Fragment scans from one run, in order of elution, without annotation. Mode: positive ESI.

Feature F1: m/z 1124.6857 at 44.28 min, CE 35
ProductMz	1106.627	1105.662	1096.676	1095.611	1066.642	1065.673	1038.637	1037.690	995.620	994.640
rel_int	26.1	18.4	3.2	3.8	100.0	90.2	3.8	3.0	7.5	6.8

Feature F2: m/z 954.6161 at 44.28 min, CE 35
ProductMz	936.602	935.418	921.377	873.866	857.456	825.389	807.068	799.346	775.472	774.405	757.139	728.481	626.043	613.441	595.476	521.443	515.274	455.282
rel_int	19.2	9.2	8.4	8.9	5.9	15.8	12.2	5.8	6.2	13.9	7.2	10.5	6.4	100.0	18.0	4.9	9.9	11.5

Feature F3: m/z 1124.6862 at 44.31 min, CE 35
ProductMz	1106.652	1105.686	1096.681	1066.611	1065.685	1038.720	995.601	994.493
rel_int	21.7	21.6	3.4	77.9	100.0	3.1	6.1	6.6

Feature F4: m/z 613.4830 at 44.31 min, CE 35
ProductMz	595.436	577.616	557.437	543.406	539.374	529.416	521.454	517.438	515.393	503.475	501.437	489.453	487.334	448.256	447.442	337.284	335.334	283.205
rel_int	100.0	10.7	6.8	5.5	26.1	11.4	45.4	6.9	8.3	18.3	5.1	9.8	5.3	7.5	5.3	10.1	8.1	5.4

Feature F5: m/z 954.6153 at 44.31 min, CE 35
ProductMz	936.403	935.402	868.247	842.510	825.177	824.481	807.397	806.761	757.341	749.402	698.638	695.716	629.135	613.344	595.799	491.376	350.916	317.217
rel_int	36.7	12.9	11.8	7.6	11.2	14.5	12.9	8.1	5.4	13.7	5.5	5.1	7.1	100.0	18.7	9.3	5.7	5.8

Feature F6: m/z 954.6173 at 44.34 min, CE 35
ProductMz	936.396	918.977	850.276	848.329	842.261	824.770	806.918	757.303	660.440	659.730	642.955	613.411	612.071	603.605	595.518	517.405	503.329	307.825
rel_int	16.2	3.2	4.1	3.3	3.6	26.5	3.6	15.7	5.1	4.0	6.2	100.0	3.6	4.7	6.5	6.8	3.7	5.5

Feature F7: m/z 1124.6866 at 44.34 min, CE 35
ProductMz	1106.649	1105.686	1096.658	1095.613	1066.652	1065.686	1038.680	995.578	994.538
rel_int	23.5	24.2	3.3	3.4	99.6	100.0	4.1	5.4	6.4

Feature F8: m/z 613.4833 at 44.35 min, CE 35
ProductMz	595.449	577.649	557.513	543.369	539.601	529.456	521.482	517.516	503.447	501.317	489.378	448.350	397.400	355.304	341.297	337.353	335.330	333.303
rel_int	100.0	8.2	13.5	9.8	25.1	5.3	41.2	5.4	22.9	5.6	7.0	7.8	5.7	6.6	5.6	7.6	5.6	5.6

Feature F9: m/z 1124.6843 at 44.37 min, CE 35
ProductMz	1106.613	1105.652	1096.729	1095.587	1066.637	1065.704	1038.689	1037.665	995.661	994.545
rel_int	26.1	19.0	3.3	3.7	100.0	87.2	4.7	3.2	6.4	7.0

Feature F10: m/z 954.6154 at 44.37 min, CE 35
ProductMz	937.340	936.105	864.475	842.422	825.043	807.416	806.225	792.001	757.338	704.083	659.427	613.551	595.616	521.524	503.483	376.165	335.243	308.254
rel_int	5.6	43.1	5.2	9.9	20.4	6.3	6.4	7.6	7.3	6.8	5.0	100.0	6.8	5.0	5.1	5.6	6.7	5.8

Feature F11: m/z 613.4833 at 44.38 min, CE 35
ProductMz	595.493	577.540	557.416	555.542	539.384	529.346	521.484	517.493	503.458	501.264	489.476	475.505	448.232	397.300	361.428	355.398	335.355	259.317
rel_int	100.0	6.1	11.0	5.8	27.6	12.8	45.9	7.4	22.8	6.0	9.9	6.3	12.5	7.0	5.7	7.4	6.3	5.7

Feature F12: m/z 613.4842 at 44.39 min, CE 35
ProductMz	595.474	577.464	557.475	543.421	539.397	531.412	529.511	521.446	517.463	515.451	503.404	489.457	448.233	383.355	337.351	335.318	333.214	317.338
rel_int	100.0	8.4	7.9	6.9	26.7	8.1	7.2	49.8	6.5	6.4	23.8	10.7	6.9	10.0	8.1	7.6	7.2	5.8

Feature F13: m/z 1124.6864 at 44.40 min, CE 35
ProductMz	1106.609	1105.621	1096.691	1066.624	1065.666	1038.665	995.599	994.577
rel_int	25.1	16.2	3.3	100.0	68.8	3.9	5.6	5.6

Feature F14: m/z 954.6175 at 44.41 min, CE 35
ProductMz	936.677	936.061	825.415	813.514	789.210	757.339	754.474	613.508	595.440	543.511	539.298	534.906	503.487	489.548	467.556	429.518	401.434	387.207
rel_int	10.6	30.2	27.2	6.7	10.5	11.6	10.7	100.0	11.3	7.8	7.0	6.7	7.3	8.9	5.9	7.1	6.1	7.3

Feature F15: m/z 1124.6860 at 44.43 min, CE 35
ProductMz	1106.657	1105.700	1096.626	1095.672	1066.636	1065.669	1038.638	1037.690	995.591	994.549
rel_int	23.8	20.7	3.8	3.0	100.0	96.1	3.2	3.6	7.5	5.2

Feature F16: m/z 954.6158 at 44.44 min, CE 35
ProductMz	936.236	879.420	842.429	825.313	824.556	822.044	807.362	761.939	739.153	695.651	660.430	659.406	613.472	595.532	535.892	467.523	455.464	308.183
rel_int	33.8	5.1	8.0	18.5	7.4	5.9	7.4	3.9	5.2	5.4	13.9	6.0	100.0	20.3	10.9	4.4	4.5	7.7

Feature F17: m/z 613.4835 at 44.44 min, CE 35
ProductMz	595.510	577.507	559.496	557.444	543.450	539.404	529.426	521.437	503.496	489.356	475.419	448.256	355.349	341.391	337.398	335.335	241.229	213.179
rel_int	100.0	6.2	5.1	10.2	7.5	21.5	8.6	43.5	18.4	6.5	6.3	10.7	4.4	4.6	9.0	8.3	5.2	6.3

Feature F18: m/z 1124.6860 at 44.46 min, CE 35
ProductMz	1106.612	1105.633	1096.637	1095.641	1066.639	1065.671	1038.719	1037.655	995.675	994.576
rel_int	25.5	21.4	3.4	3.4	88.1	100.0	3.6	3.4	5.8	8.6

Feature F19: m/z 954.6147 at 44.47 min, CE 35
ProductMz	938.159	936.297	922.165	902.681	890.504	886.361	879.258	873.099	825.056	807.464	763.714	716.535	660.759	614.077	613.438	595.562	479.430	308.128
rel_int	7.8	100.0	9.0	5.7	9.6	6.0	5.3	8.9	27.6	12.8	9.0	8.0	8.0	9.4	87.5	7.7	7.4	6.4

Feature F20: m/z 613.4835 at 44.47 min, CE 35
ProductMz	595.511	577.438	557.624	543.431	539.406	529.401	521.481	515.224	503.462	489.431	475.548	448.453	383.235	341.223	337.370	335.360	333.339	323.290
rel_int	100.0	10.5	7.2	5.6	24.5	6.8	60.2	7.1	28.0	9.6	6.7	5.6	7.6	5.6	9.6	13.3	6.9	6.4

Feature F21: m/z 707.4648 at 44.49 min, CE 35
ProductMz	613.583	609.469	596.144	595.455	593.455	565.271	535.605	521.518	493.299	423.424	317.151
rel_int	11.4	8.4	3.8	100.0	4.4	3.1	5.1	5.7	3.5	6.1	4.0

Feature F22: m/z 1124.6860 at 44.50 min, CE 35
ProductMz	1106.645	1105.649	1096.668	1095.612	1066.599	1065.620	1038.669	1037.631	995.568	994.565
rel_int	21.1	24.0	3.4	3.0	90.5	100.0	3.1	4.0	5.3	7.8

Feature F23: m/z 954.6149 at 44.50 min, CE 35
ProductMz	936.379	890.086	861.763	825.434	824.582	807.211	806.590	789.576	756.322	713.528	629.233	613.368	596.356	595.518	477.731	384.015	335.147	295.236
rel_int	62.4	6.9	8.2	42.6	36.8	8.9	15.5	12.3	6.8	6.1	9.1	100.0	7.5	7.8	7.6	7.1	5.2	7.9

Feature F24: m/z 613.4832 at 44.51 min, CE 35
ProductMz	595.416	585.344	577.578	557.567	543.617	539.472	521.510	517.346	503.513	489.436	475.469	448.323	447.347	355.234	351.365	337.238	335.321	333.205
rel_int	100.0	6.5	10.2	12.3	6.8	31.1	51.5	8.4	25.5	14.3	7.7	8.0	7.2	7.1	6.6	10.6	11.2	6.1

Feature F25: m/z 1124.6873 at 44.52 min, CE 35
ProductMz	1106.651	1105.693	1096.822	1066.595	1065.664	1038.755	995.650	994.650
rel_int	27.7	17.9	3.6	100.0	65.6	3.9	6.5	5.2

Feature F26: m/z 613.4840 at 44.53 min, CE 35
ProductMz	595.471	577.677	557.429	543.484	539.513	529.369	521.513	517.420	515.483	503.450	489.476	448.220	383.285	355.328	337.375	335.403	315.301	259.187
rel_int	100.0	6.9	7.4	7.4	30.9	9.6	54.5	9.5	7.2	17.4	9.6	10.6	8.6	6.4	8.8	11.5	6.9	7.4

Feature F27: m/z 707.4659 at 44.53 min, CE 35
ProductMz	613.307	595.489	576.977	573.311	559.477	301.172
rel_int	3.1	100.0	3.1	5.2	3.6	5.8

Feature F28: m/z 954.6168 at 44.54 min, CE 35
ProductMz	936.637	935.982	879.457	873.557	841.255	825.517	824.879	807.423	806.710	789.749	757.199	695.521	675.547	660.617	629.353	613.231	591.304	578.455
rel_int	28.1	64.6	16.6	9.5	8.7	25.9	63.7	30.2	15.8	9.5	11.4	8.7	9.4	11.0	10.3	100.0	8.8	12.0

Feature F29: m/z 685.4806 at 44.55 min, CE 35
ProductMz	667.409	643.656	627.185	612.406	605.700	587.572	573.654	499.314	474.388	471.052	426.352	415.215	405.096	356.436	331.348	317.761	303.367	271.230
rel_int	38.6	20.7	34.6	17.0	10.8	65.6	88.2	25.6	22.4	100.0	45.9	23.0	25.7	19.5	9.1	27.9	27.3	7.9

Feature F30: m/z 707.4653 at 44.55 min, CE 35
ProductMz	613.693	595.428	573.502	405.346	351.244
rel_int	3.1	100.0	4.2	3.8	3.2

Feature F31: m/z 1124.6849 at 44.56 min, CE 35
ProductMz	1106.628	1105.618	1096.698	1095.572	1066.660	1065.691	1038.637	1037.676	995.624	994.569
rel_int	24.8	21.7	4.1	3.0	97.1	100.0	3.6	3.5	8.4	6.8

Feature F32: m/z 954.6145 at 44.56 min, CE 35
ProductMz	936.235	878.694	873.420	842.757	825.358	824.237	807.315	791.393	789.813	757.083	703.280	695.517	648.233	613.458	595.572	521.506	467.483	290.294
rel_int	100.0	8.0	11.4	27.6	48.2	18.7	17.5	15.1	17.5	8.0	11.3	11.4	14.2	95.9	19.6	8.1	11.1	7.3

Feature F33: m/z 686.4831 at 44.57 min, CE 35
ProductMz	668.426	650.478	626.371	600.826	599.124	594.371	592.429	588.556	574.558	573.635	556.464	524.503	416.204	405.377	393.749	349.399	348.131	313.238
rel_int	47.2	14.3	53.6	25.6	27.3	35.1	26.8	43.2	100.0	28.2	35.5	20.3	43.0	40.6	14.9	16.4	13.1	60.1

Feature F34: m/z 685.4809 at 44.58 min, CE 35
ProductMz	667.614	605.694	601.868	599.623	593.485	588.416	587.216	585.192	583.455	577.015	573.391	569.760	451.185	429.280	346.160	317.030	221.267	195.084
rel_int	43.3	7.2	14.1	13.0	11.8	14.1	13.8	7.4	11.4	17.0	100.0	10.6	15.7	17.5	23.7	17.5	7.8	11.6

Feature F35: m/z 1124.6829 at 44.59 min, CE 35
ProductMz	1106.606	1105.617	1066.638	1065.643	1038.697	995.672	994.578
rel_int	27.8	16.8	100.0	72.3	3.2	6.3	6.4

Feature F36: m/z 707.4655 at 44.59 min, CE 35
ProductMz	613.563	609.569	595.470	573.366	559.679	521.441	317.177
rel_int	7.8	3.5	100.0	3.4	3.7	4.9	3.4

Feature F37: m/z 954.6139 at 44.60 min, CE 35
ProductMz	936.470	879.495	842.460	825.359	824.577	807.545	806.847	805.616	756.545	749.163	677.553	656.071	613.972	613.358	578.748	521.710	383.301	308.124
rel_int	79.8	8.1	11.7	59.0	21.6	9.2	13.3	6.7	8.9	6.9	6.2	7.2	14.4	100.0	6.0	6.3	6.1	13.1

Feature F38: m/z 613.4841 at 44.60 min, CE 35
ProductMz	595.540	577.559	567.474	559.456	557.429	543.161	539.530	521.437	517.384	503.476	489.373	448.298	383.397	355.253	337.295	335.384	333.266	241.303
rel_int	100.0	7.2	4.6	5.2	5.9	5.9	27.3	39.7	4.6	17.7	9.3	8.4	5.8	4.9	8.5	7.5	7.6	5.8

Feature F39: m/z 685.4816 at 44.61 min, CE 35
ProductMz	668.329	649.558	635.345	605.667	600.388	587.191	573.459	544.696	523.681	447.096	426.252	403.112	385.220	361.334	317.241	313.223	244.247	233.225
rel_int	16.3	8.2	7.7	30.2	11.1	24.1	100.0	11.6	6.3	11.0	11.4	9.3	18.7	9.8	23.9	14.7	7.0	8.2

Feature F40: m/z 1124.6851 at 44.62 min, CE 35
ProductMz	1106.648	1105.660	1096.747	1066.613	1065.620	1038.742	995.555	994.547
rel_int	27.1	15.7	4.1	100.0	69.1	3.8	6.9	5.4

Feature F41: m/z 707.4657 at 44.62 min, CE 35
ProductMz	689.495	595.601	577.346	573.331	559.187	539.425	499.314	463.459
rel_int	3.4	100.0	3.8	6.1	3.4	5.6	3.0	3.4

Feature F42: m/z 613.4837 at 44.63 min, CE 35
ProductMz	595.455	577.530	559.599	557.498	555.378	543.380	539.561	529.504	521.547	503.426	501.366	489.381	475.366	448.285	369.412	337.372	335.278	333.206
rel_int	100.0	10.8	5.2	7.3	5.7	8.8	29.2	6.2	43.5	25.1	6.1	10.1	8.1	16.0	6.2	5.6	7.0	5.3

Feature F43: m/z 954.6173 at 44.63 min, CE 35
ProductMz	936.295	918.759	825.321	824.474	807.380	806.378	791.893	789.388	638.607	628.439	613.440	595.376	592.220	561.902	517.525	503.786	467.325	308.242
rel_int	100.0	8.2	47.5	12.4	32.8	21.2	13.8	14.6	6.3	6.5	82.2	21.6	6.4	10.4	11.7	8.6	10.5	11.5

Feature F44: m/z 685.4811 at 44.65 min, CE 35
ProductMz	668.024	667.328	643.243	627.859	587.720	582.711	574.907	573.525	572.526	397.249	355.171	349.018	341.248	333.402	317.228	275.022
rel_int	21.7	100.0	12.4	19.3	20.3	9.2	12.3	97.2	4.1	16.5	17.0	21.3	21.2	4.2	31.5	3.6

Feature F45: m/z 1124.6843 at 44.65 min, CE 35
ProductMz	1106.672	1105.668	1096.730	1095.661	1066.611	1065.680	1037.635	995.570	994.567
rel_int	19.2	22.3	3.0	3.5	80.3	100.0	3.6	5.5	7.5

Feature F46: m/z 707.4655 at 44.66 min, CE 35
ProductMz	675.565	613.539	595.516	573.411	485.447	467.523
rel_int	8.5	5.1	100.0	8.6	6.0	5.6

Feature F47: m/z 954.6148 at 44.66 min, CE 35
ProductMz	936.275	935.226	909.751	897.341	888.301	842.371	825.228	824.594	807.460	806.674	792.291	756.164	695.763	660.203	613.575	595.327	535.581	467.445
rel_int	78.1	10.1	14.0	14.5	20.9	17.9	20.1	27.2	36.3	38.4	39.0	11.9	15.8	16.2	100.0	9.6	25.2	37.7

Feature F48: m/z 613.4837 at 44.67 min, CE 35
ProductMz	595.449	577.291	557.506	543.399	539.486	531.569	529.407	521.385	517.400	503.457	489.399	448.279	355.250	337.392	335.391	333.215	315.315	241.246
rel_int	100.0	6.0	13.1	6.5	27.1	5.6	6.3	52.3	7.6	24.8	11.8	21.8	6.3	11.1	7.6	7.2	5.7	5.6

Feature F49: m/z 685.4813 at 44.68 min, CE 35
ProductMz	667.490	666.856	644.268	642.301	613.770	605.475	587.195	583.253	580.515	573.353	508.011	498.283	465.366	458.756	430.196	429.423	344.070	307.371
rel_int	25.3	11.2	16.6	27.3	12.0	50.9	71.4	19.6	7.2	100.0	18.8	10.8	8.4	12.4	16.0	38.8	25.3	15.9

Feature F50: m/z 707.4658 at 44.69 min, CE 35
ProductMz	689.421	613.650	595.555	594.949	577.440	573.484	539.446
rel_int	3.9	4.2	100.0	10.5	3.4	4.6	6.2

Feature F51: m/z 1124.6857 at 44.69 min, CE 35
ProductMz	1106.637	1105.651	1096.594	1066.627	1065.602	995.737	994.642
rel_int	23.8	13.8	3.2	100.0	63.5	6.5	6.3

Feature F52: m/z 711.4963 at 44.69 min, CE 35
ProductMz	693.087	599.476	598.694	581.663	375.326
rel_int	4.4	100.0	4.1	5.4	4.7

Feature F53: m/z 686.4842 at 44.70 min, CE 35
ProductMz	669.264	668.229	650.809	626.046	606.532	594.221	588.578	574.395	570.393	562.493	467.969	364.943	361.179	350.378	343.176	292.872
rel_int	69.4	42.2	32.6	14.0	17.2	100.0	19.3	98.3	21.5	21.0	31.2	22.4	68.7	44.6	30.6	45.8

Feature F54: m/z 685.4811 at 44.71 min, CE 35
ProductMz	670.749	666.845	653.090	648.956	605.707	601.337	596.691	587.557	576.325	573.555	499.889	453.395	429.357	359.202	333.361	317.245	311.176
rel_int	19.7	32.0	42.5	40.4	80.2	14.7	25.2	23.6	8.6	100.0	38.3	31.8	57.9	7.8	52.3	17.8	43.1

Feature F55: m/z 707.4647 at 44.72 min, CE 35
ProductMz	690.284	613.667	595.534	594.858	577.243	573.398	521.416	469.127	451.330
rel_int	6.3	6.7	100.0	4.9	5.0	3.6	3.2	3.6	3.4

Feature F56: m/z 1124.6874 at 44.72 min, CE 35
ProductMz	1106.645	1105.683	1095.598	1066.628	1065.665	1038.705	1037.662	995.710	994.638
rel_int	22.7	22.4	3.8	87.1	100.0	4.0	3.6	7.4	7.2

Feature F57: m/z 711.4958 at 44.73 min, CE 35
ProductMz	613.259	600.193	599.487	593.865	570.418	537.331	399.169	211.185
rel_int	11.5	6.7	100.0	3.1	5.0	3.8	4.9	3.1

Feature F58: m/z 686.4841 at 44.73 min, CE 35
ProductMz	668.703	643.668	628.794	626.301	607.232	602.157	592.741	588.640	574.239	554.249	534.159	513.185	506.486	482.985	431.067	426.072	410.317	272.285
rel_int	7.9	25.2	14.2	13.8	22.1	20.3	15.1	7.0	100.0	10.9	11.0	7.7	7.4	42.7	9.9	22.2	13.7	16.9

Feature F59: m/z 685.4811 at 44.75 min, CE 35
ProductMz	667.469	665.153	629.624	610.938	606.806	605.316	587.384	584.507	573.359	523.478	516.706	505.235	405.370	369.227	347.207	317.276	309.274	300.189
rel_int	100.0	6.5	12.3	21.2	8.6	40.6	57.3	11.6	96.8	26.8	25.1	8.7	13.0	45.8	7.1	53.7	13.4	15.6

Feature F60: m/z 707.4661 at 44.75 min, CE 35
ProductMz	690.523	689.642	663.339	613.624	609.484	595.437	591.717	579.263	539.295	527.476	503.657	497.661	469.344	463.258	451.200	439.256	366.383	289.306
rel_int	4.7	4.8	3.4	5.8	7.3	100.0	4.1	4.6	5.0	3.8	4.0	5.1	5.3	4.1	4.5	5.1	4.0	4.4

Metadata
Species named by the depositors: Brassica oleracea var. capitata
Mass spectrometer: LTQ-FT (Thermo Fisher Scientific)
Run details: cultivar: Hatukoi; tissue: leaf; organism: Brassica oleracea var. capitata
Dataset: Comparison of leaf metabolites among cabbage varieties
